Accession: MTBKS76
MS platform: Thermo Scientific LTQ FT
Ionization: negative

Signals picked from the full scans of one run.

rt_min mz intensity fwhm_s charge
9.45 288.997 6.4e3 22 -
9.45 385.099 6.0e3 32 -
9.45 425.005 4.7e3 30 -
9.45 473.000 3.9e3 22 -
9.45 334.993 3.8e3 16 -
9.45 286.950 3.6e3 19 -
9.45 669.190 3.2e3 9 -
9.45 675.012 3.2e3 21 -
9.45 405.049 2.9e3 11 -
9.45 678.065 2.6e3 24 -
9.45 683.067 2.4e3 23 -
9.45 295.005 2.1e3 17 -
9.45 288.988 2.1e3 27 -
9.45 356.984 1.8e3 9 -
9.48 661.086 1.8e4 24 1
9.48 690.986 2.5e3 19 -
9.48 577.132 1.9e3 36 -
9.51 446.987 1.3e4 44 1
9.51 463.990 4.9e3 26 -
9.51 439.146 3.8e3 8 -
9.51 592.102 2.6e3 26 -
9.51 461.129 2.3e3 8 -
9.51 477.024 1.8e3 26 -
9.55 609.168 1.5e4 10 1
9.55 464.958 3.0e3 38 -
9.55 161.045 1.8e3 99 -
9.59 449.130 1.1e4 10 -
9.59 551.162 7.7e3 10 -
9.59 576.128 7.7e3 39 -
9.59 206.039 7.0e3 31 -
9.59 262.994 2.6e3 36 -
9.59 443.042 1.9e3 19 -
9.59 605.042 1.8e3 17 -
9.62 215.017 7.8e3 19 -
9.62 539.058 6.4e3 13 -
9.62 1247.723 6.3e3 15 1
9.62 619.056 5.4e3 17 -
9.62 597.063 5.3e3 17 -
9.62 464.098 4.2e3 18 -
9.62 462.961 3.8e3 44 -
9.62 283.005 2.0e3 20 -
9.65 327.094 1.6e4 15 -
9.65 295.067 1.5e4 13 -
9.65 391.029 1.3e4 17 -
9.65 333.023 1.2e4 12 -
9.65 147.030 1.2e4 15 -
9.65 977.361 1.1e4 15 1
9.65 361.039 9.9e3 21 -
9.65 761.428 9.7e3 15 1
9.65 545.075 8.9e3 15 -
9.65 603.080 8.4e3 15 -
9.65 193.035 7.7e3 15 -
9.65 561.050 5.9e3 13 -
9.65 379.020 5.8e3 13 -
9.65 437.026 4.9e3 17 -
9.65 397.037 4.3e3 15 -
9.65 385.037 4.0e3 15 -
9.65 230.991 3.2e3 17 -
9.65 610.990 2.9e3 13 -
9.65 377.013 2.7e3 27 -
9.65 309.083 2.6e3 11 -
9.65 583.047 2.6e3 19 -
9.65 406.953 2.5e3 13 -
9.65 405.985 2.5e3 17 -
9.65 651.070 2.2e3 6 -
9.65 383.021 2.1e3 19 -
9.65 447.008 2.0e3 13 -
9.65 632.982 2.0e3 13 -
9.65 401.011 1.9e3 17 -
9.68 367.000 1.4e4 17 -
9.68 388.982 1.2e4 17 -
9.68 496.140 1.0e4 13 -
9.68 368.997 9.3e3 17 -
9.68 390.979 6.7e3 17 -
9.68 487.069 5.3e3 13 -
9.68 518.122 5.2e3 19 -
9.68 481.052 5.1e3 10 -
9.68 503.043 3.8e3 10 -
9.68 404.956 3.4e3 15 -
9.68 276.988 3.2e3 19 -
9.68 589.065 3.1e3 24 -
9.68 413.011 2.5e3 13 -
9.68 619.004 2.2e3 15 -
9.68 395.081 2.0e3 17 -
9.76 583.190 1.4e4 11 1
9.76 525.184 1.0e4 9 -
9.76 597.116 3.3e3 12 -
9.80 423.152 1.5e4 11 1
9.80 641.195 3.0e3 9 -
9.80 378.098 2.8e3 12 -
9.99 585.344 4.7e3 73 1
10.04 401.023 4.0e3 54 -
10.04 528.167 3.6e3 70 -
10.08 440.929 5.2e3 52 -
10.08 384.079 1.9e3 62 -
10.13 660.400 1.1e4 50 1
10.13 354.937 2.9e3 39 -
10.13 460.914 2.8e3 46 -
10.13 302.924 2.4e3 43 -
10.13 432.064 1.9e3 39 -
10.17 348.920 3.3e3 39 -
10.17 649.367 3.0e3 64 -
10.17 219.966 2.5e3 77 -
10.17 442.926 2.4e3 46 -
10.17 323.135 2.2e3 15 -
10.17 1213.678 2.2e3 37 -
10.21 399.026 6.6e3 70 -
10.21 438.932 4.1e3 54 1
10.21 877.335 3.4e3 46 -
10.21 570.070 3.3e3 54 -
10.21 350.917 2.0e3 41 -
10.25 697.172 1.0e4 14 1
10.25 416.090 7.3e3 43 -
10.25 697.213 2.8e3 66 1
10.25 821.211 2.3e3 14 -
10.25 713.148 2.3e3 14 -
10.25 651.166 2.1e3 12 -
10.25 356.934 1.9e3 34 -
10.29 288.947 6.5e3 41 1
10.29 943.317 3.7e3 43 1
10.29 293.049 3.1e3 43 -
10.29 590.055 2.6e3 39 1
10.29 395.112 2.5e3 45 -
10.29 259.007 1.9e3 41 -
10.33 1147.698 7.7e3 50 1
10.33 462.911 4.0e3 39 -
10.33 1135.663 2.9e3 52 1
10.37 286.950 9.4e3 43 -
10.37 568.073 5.6e3 52 1
10.37 727.384 4.0e3 43 -
10.37 833.361 3.2e3 44 1
10.37 314.950 2.0e3 41 -
10.41 220.959 1.7e4 133 1
10.41 876.332 1.1e4 48 -
10.41 349.106 3.7e3 72 -
10.41 1099.686 2.0e3 54 -
10.52 675.013 6.1e3 36 -
10.52 462.961 3.8e3 11 -
10.52 435.018 2.9e3 36 -
10.55 419.045 1.4e4 33 1
10.55 668.995 4.7e3 31 -
10.55 361.039 4.5e3 27 -
10.55 494.983 3.3e3 18 -
10.55 501.048 3.2e3 29 -
10.55 857.211 2.9e3 36 -
10.55 517.013 2.8e3 31 -
10.55 449.974 2.1e3 22 -
10.59 425.005 1.5e4 20 1
10.59 385.099 1.2e4 22 -
10.59 547.152 4.5e3 27 -
10.59 782.172 3.8e3 14 -
10.59 303.012 3.8e3 16 -
10.59 303.003 3.7e3 19 -
10.59 1305.729 3.3e3 18 1
10.59 509.055 2.7e3 14 -
10.59 589.064 1.9e3 33 -
10.59 222.765 1.8e3 33 -
10.62 671.040 1.8e4 14 1
10.62 679.036 1.4e4 14 1
10.62 435.036 9.9e3 23 -
10.62 401.034 9.8e3 14 -
10.62 701.025 9.2e3 25 -
10.62 1111.125 8.2e3 10 -
10.62 471.992 7.3e3 14 -
10.62 663.060 6.8e3 17 -
10.62 845.147 6.1e3 8 -
10.62 1089.140 5.9e3 10 -
10.62 693.019 5.8e3 25 -
10.62 625.088 5.3e3 12 -
10.62 586.171 4.8e3 20 -
10.62 699.043 4.1e3 29 -
10.62 531.037 4.1e3 27 -
10.62 514.984 4.0e3 14 -
10.62 700.018 4.0e3 23 -
10.62 716.999 3.5e3 12 -
10.62 1057.348 3.5e3 30 -
10.62 266.957 3.2e3 17 -
10.62 659.062 2.9e3 10 -
10.62 486.981 2.6e3 27 -
10.62 656.016 2.5e3 17 -
10.62 441.027 2.0e3 24 -
10.65 905.082 1.5e4 27 1
10.65 656.069 1.2e4 27 1
10.65 899.067 1.2e4 14 1
10.65 678.037 8.9e3 23 -
10.65 1095.154 8.2e3 10 -
10.65 890.114 6.5e3 12 -
10.65 921.050 5.7e3 25 -
10.65 683.030 4.7e3 12 -
10.65 703.026 4.0e3 12 -
10.65 1025.475 3.9e3 10 -
10.65 572.156 3.6e3 21 -
10.65 512.987 3.4e3 14 -
10.65 1133.109 3.3e3 13 -
10.65 875.094 2.3e3 30 -
10.68 433.049 7.2e3 27 -
10.68 464.999 4.0e3 19 -
10.68 473.990 3.1e3 15 -
10.68 693.040 2.8e3 27 -
10.68 324.985 2.6e3 33 -
10.68 249.000 2.4e3 31 -
10.68 205.038 2.0e3 13 -
10.68 723.007 1.9e3 17 -
10.68 224.763 1.9e3 25 -
10.71 471.015 9.2e3 31 1
10.71 683.067 8.4e3 29 -
10.71 308.941 2.3e3 14 -
10.75 288.997 7.5e3 38 -
10.75 295.005 3.4e3 46 -
10.75 677.009 3.4e3 33 -
10.75 491.019 2.5e3 33 -
10.78 464.959 2.8e3 35 -
10.78 911.091 2.8e3 25 -
10.78 450.982 2.1e3 22 -
10.78 288.947 1.8e3 8 -
10.81 927.064 3.7e3 21 -
10.81 641.051 3.2e3 29 -
10.81 485.972 2.5e3 17 -
10.84 463.990 1.5e4 29 1
10.84 670.032 1.2e4 13 -
10.84 898.056 5.9e3 13 -
10.84 835.227 4.7e3 17 -
10.84 1127.093 2.9e3 23 -
10.84 274.026 2.5e3 38 -
10.84 143.035 2.5e3 13 -
10.84 920.040 2.4e3 19 -
10.87 206.039 1.8e4 27 1
10.87 889.111 1.8e4 27 -
10.87 495.031 9.5e3 17 1
10.87 692.014 7.3e3 27 -
10.87 647.070 5.1e3 31 -
10.87 1047.458 3.3e3 25 -
10.87 929.046 3.1e3 9 -
10.87 853.113 2.4e3 15 -
10.87 485.001 1.8e3 17 -
10.90 507.136 4.4e3 14 -
10.90 477.024 4.1e3 33 -
10.90 670.990 2.8e3 31 -
10.90 288.988 2.4e3 36 -
10.90 492.999 2.2e3 22 -
10.94 334.993 6.0e3 38 -
10.94 725.216 3.3e3 8 -
10.94 303.952 2.9e3 22 -
10.94 262.994 2.8e3 41 -
10.94 690.987 2.0e3 20 -
10.97 446.987 1.6e4 30 1
10.97 576.128 8.8e3 30 1
10.97 639.178 3.7e3 8 -
10.97 341.010 3.5e3 18 -
10.97 508.958 2.0e3 38 -
11.00 497.152 9.5e3 13 1
11.00 479.141 2.7e3 11 -
11.00 565.178 2.5e3 11 -
11.00 356.976 2.0e3 46 -
11.04 291.109 1.1e4 12 -
11.04 337.114 5.7e3 12 -
11.04 519.134 4.6e3 9 -
11.04 359.096 3.9e3 12 -
11.04 511.079 3.6e3 12 -
11.04 408.188 2.6e3 9 -
11.04 392.114 2.3e3 9 -
11.04 640.219 2.0e3 12 1
11.12 651.252 7.2e3 12 -
11.12 464.099 2.3e3 12 -
11.21 528.167 3.2e3 233 -
11.25 293.049 2.6e3 222 -
11.33 302.924 2.6e3 220 -
11.37 586.200 2.8e3 12 -
11.37 304.921 1.9e3 188 -
11.41 448.144 6.8e3 12 -
11.41 600.127 4.5e3 10 -
11.41 622.108 2.8e3 9 -
11.41 602.123 2.8e3 10 -
11.41 416.133 2.1e3 12 -
11.45 357.089 3.6e3 15 -
11.45 490.241 2.1e3 17 -
11.49 399.026 4.9e3 273 -
11.57 179.056 5.6e3 92 -
11.61 653.106 1.9e3 10 -
11.65 479.141 9.6e3 13 1
11.65 433.136 2.8e3 10 -
11.65 547.129 2.1e3 10 -
11.78 351.130 2.0e3 13 -
11.82 345.083 1.3e4 12 1
11.82 299.077 4.5e3 12 -
11.82 519.047 2.8e3 10 -
11.82 367.065 1.8e3 10 -
11.86 261.098 2.6e3 15 -
11.90 406.023 4.9e3 19 -
11.94 232.059 9.0e3 17 -
11.94 994.403 7.7e3 17 1
11.94 294.030 6.3e3 17 -
11.94 210.077 5.2e3 17 -
11.94 351.133 4.9e3 12 -
11.94 300.047 4.0e3 19 -
11.94 329.151 3.6e3 12 -
11.94 344.135 3.5e3 14 -
11.94 778.469 3.4e3 17 1
11.94 419.121 3.3e3 12 -
11.94 413.103 3.1e3 12 -
11.94 362.017 2.9e3 19 -
11.94 408.020 2.9e3 14 -
11.94 260.060 2.3e3 14 -
11.94 164.072 2.3e3 12 -
11.94 384.042 2.0e3 14 -
11.94 474.011 2.0e3 14 -
11.94 248.033 1.9e3 14 -
11.94 1062.390 1.8e3 12 -
11.98 530.110 3.4e3 12 -
11.98 467.994 2.1e3 12 -
11.98 595.189 2.1e3 15 -
11.98 1264.768 2.1e3 14 1
12.02 493.157 3.4e3 12 -
12.24 685.185 2.8e3 13 -
12.28 218.104 2.5e3 13 -
12.46 450.119 1.8e3 13 -
12.50 328.188 2.2e3 13 -
12.50 282.183 2.0e3 10 -
12.54 553.158 1.9e3 13 -
12.75 246.135 7.7e3 12 -
12.75 219.966 3.0e3 117 -
12.75 341.092 2.3e3 12 -
12.75 314.122 2.0e3 12 -
12.78 162.954 3.1e3 140 -
12.82 727.195 2.3e3 12 1
12.82 535.076 1.8e3 12 -
12.82 370.911 1.8e3 50 -
12.86 293.124 1.9e4 14 1
12.86 339.130 6.6e3 14 -
12.86 585.114 6.3e3 12 1
12.86 361.112 6.3e3 14 -
12.86 513.094 4.5e3 14 -
12.86 515.091 3.4e3 12 -
12.86 642.235 2.4e3 12 -
12.90 345.120 2.1e3 12 -
13.11 351.130 6.5e3 17 -
13.11 471.149 5.1e3 77 1
13.11 625.128 1.8e3 85 -
13.16 260.114 4.2e3 13 -
13.16 623.131 2.9e3 87 -
13.20 160.957 4.8e3 177 -
13.24 611.184 7.7e3 12 -
13.24 460.231 5.0e3 15 -
13.24 242.944 2.3e3 95 -
13.28 179.056 5.1e3 25 -
13.28 328.188 2.8e3 17 -
13.28 282.182 2.8e3 17 -
13.28 405.177 1.8e3 15 -
13.44 1265.987 2.2e3 62 -
13.48 533.152 2.1e3 12 -
13.52 207.051 6.1e3 115 -
13.57 261.008 5.8e3 13 -
13.57 282.990 2.0e3 10 -
13.65 293.124 1.8e3 25 -
13.69 375.094 6.0e3 13 -
13.69 449.167 5.1e3 15 -
13.73 329.088 3.6e3 13 -
13.77 359.099 4.5e3 13 -
13.94 597.291 2.5e3 12 -
13.94 749.274 1.8e3 10 -
13.98 249.125 3.3e3 12 -
14.06 242.944 2.4e3 407 -
14.14 849.155 2.3e3 12 -
14.18 719.154 4.4e3 12 -
14.18 871.137 3.9e3 12 -
14.18 687.143 3.8e3 12 -
14.18 651.167 3.6e3 12 -
14.18 665.161 2.7e3 12 -
14.18 873.134 2.7e3 12 -
14.18 713.147 2.6e3 12 -
14.18 759.144 2.5e3 12 -
14.22 1137.664 2.2e3 419 -
14.34 515.141 6.3e3 13 -
14.39 396.950 2.2e3 20 -
14.43 697.214 3.6e3 497 -
14.43 219.966 3.2e3 118 -
14.62 565.215 2.0e3 16 -
14.67 982.347 1.4e4 12 1
14.67 1018.323 3.7e3 12 1
14.67 1202.319 2.5e3 12 -
14.67 1050.338 2.4e3 19 -
14.67 344.118 2.2e3 21 -
14.70 623.132 1.8e4 14 1
14.70 645.114 9.2e3 14 1
14.70 439.138 7.2e3 16 -
14.70 752.273 6.5e3 16 1
14.70 539.137 6.2e3 14 -
14.70 461.121 4.5e3 14 -
14.70 487.123 3.1e3 16 -
14.70 829.320 2.9e3 16 1
14.70 485.087 2.4e3 7 -
14.70 583.226 2.3e3 18 -
14.70 601.108 2.0e3 14 -
14.74 807.333 9.8e3 12 1
14.74 533.120 4.3e3 16 -
14.74 774.255 2.1e3 18 -
14.74 441.135 2.1e3 16 -
14.78 351.130 4.6e3 12 -
14.78 222.956 4.2e3 295 -
15.02 298.178 1.8e3 13 -
